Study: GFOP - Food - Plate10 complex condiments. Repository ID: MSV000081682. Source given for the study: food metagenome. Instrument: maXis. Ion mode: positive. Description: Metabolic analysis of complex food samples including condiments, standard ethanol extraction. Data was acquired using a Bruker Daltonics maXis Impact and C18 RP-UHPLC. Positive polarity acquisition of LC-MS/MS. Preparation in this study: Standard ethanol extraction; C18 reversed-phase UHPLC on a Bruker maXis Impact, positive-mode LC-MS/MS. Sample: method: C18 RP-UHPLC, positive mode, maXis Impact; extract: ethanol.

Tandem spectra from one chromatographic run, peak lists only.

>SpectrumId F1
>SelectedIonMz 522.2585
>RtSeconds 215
|m/z|intensity|
|---:|---:|
|522.2558|100|
|357.0570|18|
$$$$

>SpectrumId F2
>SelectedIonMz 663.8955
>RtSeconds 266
|m/z|intensity|
|---:|---:|
|622.0300|100|
|133.0842|14|
|89.0607|12|
|283.1776|9|
|623.0353|8|
|393.2124|7|
|540.0095|6|
|243.1273|5|
|199.0973|5|
|239.1461|5|
|437.2419|5|
|305.1568|5|
|157.0841|4|
|349.1841|4|
|195.1222|4|
$$$$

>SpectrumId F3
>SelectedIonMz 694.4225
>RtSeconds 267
|m/z|intensity|
|---:|---:|
|133.0856|100|
|89.0604|56|
|177.1128|38|
|349.1837|26|
|437.2405|21|
|375.2007|20|
|305.1570|19|
|239.1485|16|
|155.0696|16|
|569.3185|12|
|481.2613|12|
|243.1187|12|
|261.1315|11|
|525.2888|11|
|175.0948|11|
|393.2072|11|
|331.1746|10|
|199.0963|9|
|327.2013|9|
|195.1206|9|
|371.2342|9|
|87.0467|8|
|217.1032|8|
|283.1841|8|
|111.0420|8|
|221.1367|8|
|137.0587|7|
|287.1433|7|
|151.0981|7|
|166.0911|7|
|219.1303|7|
|416.2608|7|
|95.0532|6|
|653.3079|6|
|240.1517|6|
|438.2307|6|
$$$$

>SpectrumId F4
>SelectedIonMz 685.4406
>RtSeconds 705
|m/z|intensity|
|---:|---:|
|685.4353|100|
$$$$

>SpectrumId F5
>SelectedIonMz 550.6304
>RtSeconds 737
|m/z|intensity|
|---:|---:|
|550.6276|100|
|203.0548|6|
$$$$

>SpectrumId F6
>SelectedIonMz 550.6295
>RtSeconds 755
|m/z|intensity|
|---:|---:|
|550.6303|100|
|298.3448|5|
$$$$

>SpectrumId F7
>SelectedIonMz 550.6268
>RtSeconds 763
|m/z|intensity|
|---:|---:|
|550.6280|100|
|547.3912|5|
$$$$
